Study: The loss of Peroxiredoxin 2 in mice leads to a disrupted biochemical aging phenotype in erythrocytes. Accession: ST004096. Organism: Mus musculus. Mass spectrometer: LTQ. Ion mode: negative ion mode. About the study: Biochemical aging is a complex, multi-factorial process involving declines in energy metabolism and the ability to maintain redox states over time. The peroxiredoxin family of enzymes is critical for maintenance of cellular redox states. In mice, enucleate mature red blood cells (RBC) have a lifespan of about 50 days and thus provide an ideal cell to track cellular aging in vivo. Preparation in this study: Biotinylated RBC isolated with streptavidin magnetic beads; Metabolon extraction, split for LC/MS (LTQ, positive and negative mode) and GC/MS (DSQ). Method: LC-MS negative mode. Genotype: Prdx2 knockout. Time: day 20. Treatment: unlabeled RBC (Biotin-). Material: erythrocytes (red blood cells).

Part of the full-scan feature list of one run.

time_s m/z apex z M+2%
291 266.4 7.6e3 - -
291 268.4 3.9e3 - -
291 523.7 2.6e3 - -
291 427.4 2.1e3 - -
291 385.7 1.6e3 - -
291 498.6 1.5e3 - -
291 345.5 1.1e4 - -
291 238.2 1.0e4 - -
291 344.5 8.9e3 - -
291 343.5 7.2e3 - -
291 342.5 5.7e3 - -
291 264.5 3.1e3 - -
291 341.4 2.8e3 - -
291 387.2 2.8e3 - -
291 234.2 2.7e3 - -
291 339.4 2.7e3 - -
291 475.9 2.3e3 - -
291 671.0 2.1e3 - -
291 324.8 2.1e3 - -
291 385.0 2.0e3 - -
291 597.4 1.6e3 - -
291 519.4 1.6e3 - -
291 394.8 1.6e3 - -
291 512.2 1.5e3 - -
291 349.4 1.3e3 - -
292 398.6 3.1e3 - -
292 572.1 2.9e3 1 -
292 335.6 2.5e3 - -
292 323.2 2.4e3 - -
292 574.2 2.2e3 - -
292 336.4 2.1e3 - -
292 406.8 2.0e3 - -
292 337.3 2.0e3 - -
292 308.5 2.0e3 - -
292 435.5 1.9e3 - -
292 457.5 1.8e3 - -
292 389.0 1.8e3 - -
292 392.3 1.6e3 - -
292 386.2 1.5e3 - -
292 451.5 1.4e3 - -
292 332.4 3.7e3 - -
292 622.1 1.8e3 - -
292 408.4 1.8e3 - -
293 524.2 3.6e3 - -
293 484.6 3.2e3 - -
293 668.1 2.0e3 - -
293 511.2 2.0e3 - -
293 321.5 2.0e3 - -
293 585.3 1.8e3 - -
293 586.3 1.7e3 - -
293 352.3 1.6e3 - -
293 425.5 1.3e3 - -
293 516.2 7.3e3 1 -
293 404.4 2.5e3 - -
293 482.6 2.1e3 1 -
293 461.4 2.0e3 - -
293 357.5 1.9e3 - -
293 669.8 1.9e3 - -
293 606.4 1.9e3 - -
293 491.0 1.9e3 - -
293 322.6 1.8e3 - -
293 459.3 1.6e3 - -
294 432.6 2.3e3 - -
294 370.6 2.1e3 - -
294 458.7 1.7e3 - -
294 399.7 1.4e3 - -
294 810.8 1.4e3 - -
294 463.5 1.4e3 - -
294 144.3 8.0e3 - -
294 312.6 5.1e3 - -
294 542.4 2.8e3 - -
294 354.3 1.9e3 - -
294 530.6 1.8e3 - -
294 478.4 1.4e3 - -
294 325.3 1.1e4 - -
294 340.6 3.2e3 - -
294 268.2 2.4e3 - -
294 612.4 2.0e3 - -
294 468.6 1.8e3 - -
294 472.4 1.7e3 - -
294 526.0 1.6e3 - -
294 536.5 1.5e3 - -
295 242.5 7.9e3 - -
295 356.7 7.8e3 1 -
295 270.4 6.2e3 - -
295 202.3 5.7e3 - -
295 220.2 5.6e3 - -
295 433.2 4.7e3 1 -
295 275.1 4.5e3 - -
295 422.2 4.1e3 - -
295 367.3 4.1e3 - -
295 417.0 3.8e3 - -
295 337.2 3.7e3 - -
295 500.1 3.6e3 - -
295 263.2 3.6e3 - -
295 609.9 3.5e3 - -
295 503.8 3.3e3 - -
295 374.2 3.3e3 - -
295 206.1 3.3e3 - -
295 597.2 3.3e3 - -
